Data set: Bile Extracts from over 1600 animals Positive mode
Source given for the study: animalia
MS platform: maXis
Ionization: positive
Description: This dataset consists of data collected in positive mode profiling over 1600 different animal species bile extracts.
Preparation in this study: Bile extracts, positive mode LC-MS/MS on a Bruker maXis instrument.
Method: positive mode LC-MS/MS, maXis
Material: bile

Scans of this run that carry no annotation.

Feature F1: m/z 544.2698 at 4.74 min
245.119 = 19
249.132 = 26
251.161 = 16
254.194 = 22
339.268 = 20
413.263 = 18
506.215 = 17
508.235 = 23
510.184 = 22
526.247 = 31
538.233 = 26
542.248 = 41
542.326 = 30
544.265 = 999

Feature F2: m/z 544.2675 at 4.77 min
137.066 = 24
211.120 = 24
215.182 = 24
236.161 = 24
253.180 = 26
362.230 = 24
393.189 = 24
413.269 = 32
461.326 = 54
524.255 = 30
526.233 = 28
538.231 = 32
542.253 = 77
544.266 = 999

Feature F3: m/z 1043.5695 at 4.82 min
397.272 = 51
464.280 = 150
465.291 = 35
486.269 = 54
504.266 = 76
505.278 = 45
522.284 = 227
523.285 = 85
524.291 = 53
544.268 = 999
545.273 = 350
546.267 = 119
1023.547 = 36
1043.585 = 64

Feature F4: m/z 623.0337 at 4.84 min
289.944 = 86
331.952 = 118
351.961 = 85
393.968 = 252
413.976 = 161
415.971 = 139
455.987 = 232
457.986 = 69
475.993 = 222
477.987 = 428
540.008 = 999
541.012 = 128
558.017 = 345
623.034 = 902

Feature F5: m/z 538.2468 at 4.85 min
148.002 = 89
159.119 = 38
299.133 = 50
359.221 = 37
395.261 = 44
401.329 = 41
484.253 = 47
486.257 = 41
500.213 = 37
502.232 = 194
520.233 = 187
520.250 = 200
521.241 = 38
538.248 = 999

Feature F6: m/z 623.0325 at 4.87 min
331.955 = 155
351.958 = 111
393.971 = 203
395.961 = 60
413.979 = 153
415.973 = 142
455.988 = 159
457.984 = 59
475.992 = 239
477.989 = 390
540.007 = 999
541.008 = 114
558.018 = 340
623.031 = 952

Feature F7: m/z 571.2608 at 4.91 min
327.175 = 43
439.297 = 45
457.321 = 79
458.327 = 48
475.297 = 71
475.335 = 163
476.340 = 55
477.286 = 47
502.295 = 42
515.285 = 48
535.243 = 44
553.247 = 172
554.251 = 102
571.262 = 999

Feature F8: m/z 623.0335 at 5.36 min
289.942 = 84
331.955 = 138
351.956 = 146
393.970 = 276
413.979 = 177
415.970 = 192
455.983 = 252
457.988 = 94
475.996 = 228
477.989 = 432
540.005 = 999
541.009 = 135
558.015 = 358
623.033 = 940

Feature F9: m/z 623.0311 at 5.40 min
331.956 = 106
351.959 = 88
353.949 = 51
393.971 = 224
413.972 = 155
415.972 = 119
455.987 = 221
457.989 = 68
475.988 = 230
477.986 = 360
540.005 = 999
541.007 = 147
558.016 = 309
623.031 = 928

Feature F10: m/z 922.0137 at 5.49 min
179.064 = 41
182.101 = 37
282.274 = 59
367.250 = 55
407.358 = 50
441.341 = 52
561.266 = 42
613.234 = 41
643.948 = 49
789.991 = 49
861.277 = 39
922.008 = 999

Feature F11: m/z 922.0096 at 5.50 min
142.929 = 28
184.045 = 30
282.290 = 34
405.254 = 33
460.376 = 31
480.790 = 38
512.314 = 33
562.289 = 29
640.888 = 28
725.259 = 29
770.659 = 33
790.000 = 56
791.006 = 33
922.010 = 999

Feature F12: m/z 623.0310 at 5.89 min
289.939 = 89
331.951 = 133
351.967 = 89
393.968 = 223
413.969 = 102
415.975 = 159
455.986 = 256
475.995 = 262
477.988 = 433
478.974 = 68
540.007 = 999
540.994 = 130
558.013 = 385
623.033 = 930

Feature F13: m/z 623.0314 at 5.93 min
353.954 = 73
393.968 = 235
395.963 = 77
413.976 = 145
415.973 = 132
455.985 = 186
457.991 = 76
475.987 = 231
477.988 = 390
539.919 = 97
540.006 = 999
541.007 = 140
558.016 = 312
623.031 = 861

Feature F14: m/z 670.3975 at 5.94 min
126.023 = 214
149.136 = 99
159.117 = 100
175.143 = 104
201.133 = 94
201.163 = 506
208.063 = 239
215.180 = 266
229.162 = 98
321.256 = 158
339.270 = 365
464.285 = 999
465.281 = 313
466.286 = 95

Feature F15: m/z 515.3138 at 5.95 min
104.105 = 236
123.120 = 51
131.082 = 53
146.981 = 175
184.077 = 47
204.036 = 51
255.227 = 56
312.285 = 276
313.227 = 48
313.268 = 140
337.243 = 53
459.245 = 999
512.382 = 44
513.407 = 49

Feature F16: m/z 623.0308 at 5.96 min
289.945 = 105
331.951 = 151
351.958 = 125
393.973 = 301
413.977 = 156
415.974 = 193
455.988 = 142
457.978 = 105
475.993 = 267
477.989 = 492
540.009 = 999
541.001 = 119
558.018 = 421
623.031 = 934

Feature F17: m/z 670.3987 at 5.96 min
126.019 = 110
189.114 = 101
201.161 = 227
208.066 = 272
215.180 = 230
288.129 = 93
321.248 = 106
327.080 = 312
339.263 = 148
342.177 = 70
382.205 = 82
464.281 = 999
465.283 = 158
623.026 = 62

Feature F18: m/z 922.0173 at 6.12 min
104.106 = 82
135.004 = 52
157.093 = 43
175.029 = 49
270.965 = 53
299.157 = 82
322.152 = 53
382.109 = 44
413.925 = 46
490.705 = 46
526.259 = 49
560.275 = 48
789.985 = 69
922.019 = 999

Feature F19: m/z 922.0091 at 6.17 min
104.107 = 45
136.017 = 42
302.138 = 54
311.259 = 50
321.243 = 95
339.256 = 44
343.222 = 54
677.986 = 48
775.055 = 40
789.984 = 49
922.011 = 999

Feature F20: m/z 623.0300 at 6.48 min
289.939 = 82
331.947 = 98
351.956 = 96
393.968 = 251
413.975 = 163
415.972 = 118
455.988 = 254
457.985 = 84
475.994 = 194
477.986 = 375
540.007 = 999
541.003 = 106
558.015 = 359
623.031 = 741

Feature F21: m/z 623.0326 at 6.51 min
125.993 = 100
289.944 = 125
331.950 = 133
393.973 = 259
413.978 = 152
415.969 = 147
455.984 = 176
457.961 = 77
475.993 = 276
477.984 = 517
540.006 = 999
541.012 = 167
558.016 = 365
623.033 = 842

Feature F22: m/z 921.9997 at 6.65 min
135.002 = 48
164.921 = 59
175.039 = 73
176.858 = 51
184.072 = 85
265.271 = 52
290.124 = 58
297.222 = 51
301.147 = 119
922.011 = 999

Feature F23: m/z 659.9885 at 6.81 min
109.100 = 828
133.084 = 720
134.089 = 999
135.011 = 729
149.023 = 639
221.130 = 792
222.880 = 639
240.169 = 801
259.961 = 693
274.101 = 882
307.910 = 639
320.964 = 783
341.309 = 639
343.218 = 693

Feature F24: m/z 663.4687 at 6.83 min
133.082 = 13
158.953 = 12
178.150 = 11
184.076 = 29
252.884 = 15
298.893 = 16
350.250 = 11
381.304 = 14
399.170 = 11
416.280 = 13
419.321 = 11
622.011 = 10
663.466 = 999

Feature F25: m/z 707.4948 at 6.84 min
95.087 = 35
133.080 = 35
184.074 = 221
185.078 = 59
213.149 = 35
234.926 = 61
421.224 = 42
425.214 = 44
551.260 = 35
644.027 = 81
707.494 = 999

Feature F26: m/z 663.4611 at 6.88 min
109.099 = 60
230.173 = 55
262.935 = 95
332.892 = 59
353.091 = 58
367.078 = 59
380.311 = 134
622.026 = 107
663.467 = 999

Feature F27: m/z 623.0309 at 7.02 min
289.942 = 105
331.952 = 138
351.958 = 81
393.968 = 241
413.974 = 160
415.974 = 187
455.988 = 172
475.994 = 241
477.990 = 349
478.988 = 89
540.006 = 999
541.009 = 134
558.024 = 307
623.035 = 917

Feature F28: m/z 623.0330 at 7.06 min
289.944 = 88
331.945 = 150
351.963 = 122
393.968 = 229
413.979 = 139
415.968 = 95
455.988 = 178
475.992 = 160
477.993 = 473
478.993 = 113
540.004 = 843
541.011 = 143
558.017 = 425
623.031 = 999

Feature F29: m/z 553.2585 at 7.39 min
142.134 = 37
184.079 = 37
192.063 = 45
216.983 = 37
264.236 = 39
419.177 = 115
533.354 = 42
551.398 = 50
553.255 = 999

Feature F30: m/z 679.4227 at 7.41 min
135.005 = 41
184.071 = 61
200.949 = 33
203.045 = 20
226.951 = 27
344.890 = 21
391.289 = 20
401.022 = 20
421.236 = 29
621.996 = 22
622.041 = 24
677.406 = 27
677.481 = 25
679.414 = 999
